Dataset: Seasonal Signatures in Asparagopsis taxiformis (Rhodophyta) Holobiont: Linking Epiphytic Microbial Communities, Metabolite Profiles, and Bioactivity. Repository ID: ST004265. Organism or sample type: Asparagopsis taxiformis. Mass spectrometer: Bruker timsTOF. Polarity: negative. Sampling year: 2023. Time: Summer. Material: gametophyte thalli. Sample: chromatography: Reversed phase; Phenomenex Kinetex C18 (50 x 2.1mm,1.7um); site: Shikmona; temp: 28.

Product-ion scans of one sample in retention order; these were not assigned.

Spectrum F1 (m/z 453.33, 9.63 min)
(199.17, 32);
(389.24, 41);
(389.26, 47);
(407.27, 100);
(408.27, 69)

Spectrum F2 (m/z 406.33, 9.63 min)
(389.25, 100)

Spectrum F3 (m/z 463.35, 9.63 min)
(389.25, 100)

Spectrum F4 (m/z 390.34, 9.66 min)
(157.00, 38);
(295.26, 100);
(329.29, 46)

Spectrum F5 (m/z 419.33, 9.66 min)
(373.17, 100)

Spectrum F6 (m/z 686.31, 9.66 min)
(126.91, 47);
(281.25, 27);
(312.28, 35);
(312.29, 45);
(313.30, 23);
(343.02, 29);
(641.55, 42);
(641.58, 100);
(642.58, 24)

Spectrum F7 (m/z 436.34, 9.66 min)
(112.99, 46);
(339.32, 100);
(339.33, 77);
(340.33, 41)

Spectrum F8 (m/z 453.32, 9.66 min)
(389.25, 66);
(407.27, 100)

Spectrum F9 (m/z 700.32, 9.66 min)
(126.90, 13);
(312.29, 100);
(313.29, 15);
(456.28, 13);
(476.28, 24);
(496.28, 27);
(516.29, 18);
(540.27, 10);
(641.57, 98);
(642.58, 29)

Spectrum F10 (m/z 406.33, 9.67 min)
(389.26, 100);
(390.26, 36)

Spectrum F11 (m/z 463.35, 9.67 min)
(405.28, 100)

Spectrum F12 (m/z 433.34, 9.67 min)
(339.32, 57);
(339.33, 100)

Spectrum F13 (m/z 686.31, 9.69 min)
(126.91, 65);
(305.00, 52);
(312.29, 97);
(313.30, 40);
(339.33, 33);
(456.27, 34);
(516.29, 33);
(641.58, 100);
(642.57, 85)

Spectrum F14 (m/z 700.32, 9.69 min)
(312.29, 100);
(313.29, 23);
(456.27, 10);
(476.27, 13);
(477.28, 9);
(496.29, 13);
(516.29, 12);
(517.29, 5);
(641.57, 49);
(642.58, 11)

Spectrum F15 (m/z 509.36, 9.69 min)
(126.90, 38);
(339.33, 36);
(363.18, 47);
(509.24, 42);
(509.26, 100)

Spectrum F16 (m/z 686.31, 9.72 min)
(123.02, 23);
(126.90, 74);
(271.23, 29);
(312.29, 100);
(312.31, 23);
(313.30, 33);
(456.27, 35);
(496.28, 29);
(641.57, 75);
(642.57, 37)

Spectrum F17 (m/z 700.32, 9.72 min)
(312.29, 100);
(313.29, 16);
(436.26, 6);
(456.27, 6);
(476.28, 16);
(496.28, 10);
(516.29, 14);
(540.28, 8);
(641.57, 31);
(642.58, 12)

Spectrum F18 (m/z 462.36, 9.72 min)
(126.90, 100);
(195.05, 83)

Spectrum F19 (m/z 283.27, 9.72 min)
(221.07, 8);
(283.26, 100)

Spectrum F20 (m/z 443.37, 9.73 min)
(112.99, 100);
(223.03, 48);
(365.16, 32);
(366.16, 30);
(367.16, 25)

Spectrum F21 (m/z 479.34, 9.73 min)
(277.17, 100)

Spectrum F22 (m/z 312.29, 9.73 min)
(170.85, 92);
(312.29, 100)

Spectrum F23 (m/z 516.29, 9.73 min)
(126.90, 100)

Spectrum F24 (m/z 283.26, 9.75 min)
(283.27, 100)

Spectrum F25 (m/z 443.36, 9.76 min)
(112.99, 100);
(223.03, 48)

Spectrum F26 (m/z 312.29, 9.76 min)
(126.91, 100)

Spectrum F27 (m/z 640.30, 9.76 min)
(126.90, 100);
(147.05, 25);
(161.10, 58);
(312.29, 29)

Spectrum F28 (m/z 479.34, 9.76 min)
(209.07, 100);
(422.27, 83)

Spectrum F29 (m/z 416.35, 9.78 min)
(415.31, 100)

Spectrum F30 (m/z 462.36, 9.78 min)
(365.34, 100)

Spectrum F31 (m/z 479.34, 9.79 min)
(124.04, 100)

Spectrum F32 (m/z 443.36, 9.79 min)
(112.99, 63);
(223.03, 79);
(365.17, 100);
(424.15, 59);
(425.13, 61)

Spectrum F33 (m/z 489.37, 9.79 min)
(333.32, 100);
(389.34, 95)

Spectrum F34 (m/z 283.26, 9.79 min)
(265.25, 12);
(283.27, 100)

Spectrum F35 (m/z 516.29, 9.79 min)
(436.26, 100);
(473.38, 93)

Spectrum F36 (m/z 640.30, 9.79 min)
(126.91, 100);
(476.27, 70)

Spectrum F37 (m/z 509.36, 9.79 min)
(126.91, 67);
(134.89, 58);
(509.26, 100)

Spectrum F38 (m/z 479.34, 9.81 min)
(165.09, 100);
(399.46, 81);
(421.28, 94)

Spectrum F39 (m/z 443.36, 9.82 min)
(223.03, 65);
(365.16, 100)

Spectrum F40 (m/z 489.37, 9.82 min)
(116.93, 98);
(333.32, 98);
(473.22, 100)

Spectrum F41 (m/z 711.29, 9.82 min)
(126.91, 26);
(443.17, 21);
(444.18, 11);
(711.29, 100)

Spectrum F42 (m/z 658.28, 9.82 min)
(126.91, 100);
(284.26, 57);
(312.29, 67)

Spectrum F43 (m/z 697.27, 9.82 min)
(126.91, 5);
(312.29, 25);
(339.33, 5);
(365.34, 100);
(366.35, 22);
(473.28, 15);
(475.29, 5);
(476.28, 10);
(496.29, 5);
(697.28, 19)

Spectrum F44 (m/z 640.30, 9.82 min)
(126.90, 100);
(161.10, 84);
(312.29, 37)

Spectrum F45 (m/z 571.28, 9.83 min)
(126.90, 100);
(365.17, 3);
(509.26, 3)

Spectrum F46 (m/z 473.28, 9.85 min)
(219.09, 7);
(387.27, 7);
(473.28, 100);
(473.39, 49)

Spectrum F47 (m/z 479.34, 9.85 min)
(165.09, 100);
(421.28, 68)

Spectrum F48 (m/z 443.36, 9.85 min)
(283.26, 100);
(425.34, 36)

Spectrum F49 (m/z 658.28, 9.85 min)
(126.90, 73);
(214.83, 100);
(283.26, 95);
(284.26, 94)

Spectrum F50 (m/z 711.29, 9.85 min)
(126.91, 43);
(381.38, 23);
(443.16, 20);
(444.18, 27);
(711.29, 100)

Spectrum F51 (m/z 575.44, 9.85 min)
(100.94, 8);
(126.90, 21);
(179.84, 10);
(241.22, 100);
(242.22, 23);
(333.21, 20);
(510.26, 9);
(575.44, 90)

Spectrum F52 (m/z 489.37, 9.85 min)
(389.33, 100);
(408.23, 77)

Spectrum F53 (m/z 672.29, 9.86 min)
(282.28, 28);
(283.26, 16);
(284.26, 100);
(285.26, 17);
(339.32, 61);
(340.33, 38);
(428.24, 24);
(448.25, 16);
(468.25, 19);
(473.28, 19)

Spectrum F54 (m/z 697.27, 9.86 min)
(126.90, 8);
(157.00, 4);
(284.26, 5);
(312.29, 13);
(365.34, 100);
(366.35, 34);
(367.35, 5);
(473.28, 33);
(474.29, 18);
(697.28, 7)

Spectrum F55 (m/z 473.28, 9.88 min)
(127.68, 10);
(473.29, 100);
(473.38, 93)

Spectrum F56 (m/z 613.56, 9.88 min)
(283.26, 100);
(284.27, 12)

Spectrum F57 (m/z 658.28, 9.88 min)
(284.26, 82);
(284.27, 100);
(312.29, 62)

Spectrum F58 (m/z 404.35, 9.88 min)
(321.23, 100)

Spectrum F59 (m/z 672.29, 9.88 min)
(116.93, 18);
(282.28, 21);
(283.27, 100);
(284.26, 83);
(339.32, 16);
(339.33, 21);
(365.34, 21);
(428.24, 15);
(448.25, 28);
(468.26, 16)

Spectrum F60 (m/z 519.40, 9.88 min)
(126.91, 8);
(473.36, 6);
(473.39, 100);
(473.41, 9);
(474.39, 33);
(475.39, 7)

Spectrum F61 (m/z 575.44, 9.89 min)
(241.22, 100);
(575.43, 94)

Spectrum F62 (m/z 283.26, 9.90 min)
(265.26, 1);
(283.26, 100)

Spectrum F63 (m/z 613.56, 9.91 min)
(283.26, 100);
(284.27, 16)

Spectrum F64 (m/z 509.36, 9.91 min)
(318.18, 86);
(509.26, 100)

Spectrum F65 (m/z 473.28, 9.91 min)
(130.99, 12);
(473.28, 30);
(473.34, 18);
(473.39, 100)

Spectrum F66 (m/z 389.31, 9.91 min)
(329.29, 100)

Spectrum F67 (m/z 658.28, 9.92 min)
(126.90, 28);
(205.12, 23);
(283.27, 100);
(284.26, 38);
(312.29, 25);
(312.30, 31);
(313.29, 31);
(477.76, 27);
(612.33, 31)

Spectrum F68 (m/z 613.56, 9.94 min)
(283.26, 100);
(284.27, 16)

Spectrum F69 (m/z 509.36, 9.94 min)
(126.90, 98);
(363.19, 95);
(364.18, 100);
(509.27, 93)

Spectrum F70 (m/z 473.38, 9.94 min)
(219.09, 12);
(473.38, 100)

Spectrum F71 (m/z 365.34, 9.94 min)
(191.18, 3);
(219.09, 4);
(283.26, 3);
(305.20, 13);
(306.19, 3);
(306.21, 5);
(359.84, 2);
(365.16, 2);
(365.34, 100)

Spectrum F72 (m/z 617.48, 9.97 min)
(126.91, 53);
(283.27, 29);
(284.27, 50);
(285.27, 32);
(363.19, 92);
(364.19, 28);
(531.37, 100);
(532.38, 40);
(601.45, 100);
(602.46, 47)

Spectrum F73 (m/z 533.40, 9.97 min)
(126.90, 6);
(387.28, 2);
(457.35, 2);
(473.39, 100);
(474.39, 41);
(475.38, 13);
(533.35, 5)

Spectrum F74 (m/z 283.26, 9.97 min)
(240.08, 1);
(281.25, 1);
(283.26, 100)

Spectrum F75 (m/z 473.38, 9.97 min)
(387.28, 24);
(473.29, 14);
(473.39, 100)

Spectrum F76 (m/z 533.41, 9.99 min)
(126.90, 5);
(233.31, 2);
(473.39, 100);
(473.42, 2);
(474.39, 39);
(475.39, 9);
(533.35, 5)

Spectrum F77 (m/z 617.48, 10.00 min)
(126.91, 65);
(283.27, 42);
(284.27, 27);
(309.28, 19);
(363.19, 100);
(531.37, 56);
(532.37, 32);
(601.45, 77);
(603.45, 24);
(617.49, 22)

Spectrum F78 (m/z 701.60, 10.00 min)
(126.91, 13);
(312.29, 100);
(313.29, 18);
(476.28, 12);
(477.28, 8);
(496.28, 13);
(516.29, 11);
(641.58, 82);
(642.57, 49);
(643.58, 10)

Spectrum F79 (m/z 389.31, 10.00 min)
(329.29, 100)

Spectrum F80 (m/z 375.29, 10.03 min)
(269.34, 100)

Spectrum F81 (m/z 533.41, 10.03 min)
(126.91, 8);
(457.35, 3);
(473.39, 100);
(474.39, 45);
(475.39, 6);
(533.35, 7)

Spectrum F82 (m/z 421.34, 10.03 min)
(366.16, 100)

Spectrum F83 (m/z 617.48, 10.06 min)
(126.90, 59);
(283.26, 19);
(363.19, 100);
(364.19, 49);
(531.37, 76);
(532.38, 31);
(533.37, 19);
(601.45, 90);
(602.45, 51);
(617.48, 36)

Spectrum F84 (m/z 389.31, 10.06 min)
(329.29, 100)

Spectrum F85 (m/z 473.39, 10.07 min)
(458.34, 10);
(473.29, 15);
(473.38, 100)

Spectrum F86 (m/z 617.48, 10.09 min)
(283.26, 25);
(363.19, 100);
(364.19, 39);
(531.37, 86);
(532.38, 36);
(601.45, 91);
(602.45, 37);
(602.46, 42);
(603.45, 21);
(617.48, 64)

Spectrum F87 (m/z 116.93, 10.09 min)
(116.93, 100)

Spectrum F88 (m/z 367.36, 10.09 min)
(219.08, 5);
(367.16, 6);
(367.36, 100)

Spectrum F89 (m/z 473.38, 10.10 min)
(219.09, 19);
(473.28, 16);
(473.39, 100)

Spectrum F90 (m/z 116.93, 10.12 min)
(100.93, 100);
(116.93, 89)

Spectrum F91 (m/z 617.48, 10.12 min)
(284.27, 31);
(363.19, 100);
(364.19, 36);
(365.18, 14);
(531.37, 90);
(532.38, 45);
(601.45, 72);
(602.45, 57);
(617.48, 24);
(617.80, 15)

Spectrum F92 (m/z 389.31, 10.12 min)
(329.29, 100)

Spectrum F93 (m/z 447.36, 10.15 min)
(162.07, 55);
(177.09, 72);
(178.10, 20);
(363.19, 100);
(433.27, 67);
(445.35, 24)

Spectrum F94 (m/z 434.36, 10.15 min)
(126.90, 100);
(339.32, 100)

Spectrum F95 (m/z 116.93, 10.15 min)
(100.93, 27);
(116.93, 100)

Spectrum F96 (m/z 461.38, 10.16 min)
(365.34, 91);
(367.36, 100);
(374.34, 95)

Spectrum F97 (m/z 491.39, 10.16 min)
(177.09, 100);
(445.37, 61)

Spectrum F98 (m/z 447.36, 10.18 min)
(126.91, 16);
(162.07, 24);
(176.08, 26);
(177.09, 20);
(363.19, 100);
(433.26, 41)

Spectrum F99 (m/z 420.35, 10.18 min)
(112.99, 100);
(365.16, 72)

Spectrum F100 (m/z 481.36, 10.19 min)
(129.06, 74);
(225.22, 76);
(231.17, 100);
(389.26, 90);
(390.26, 86)
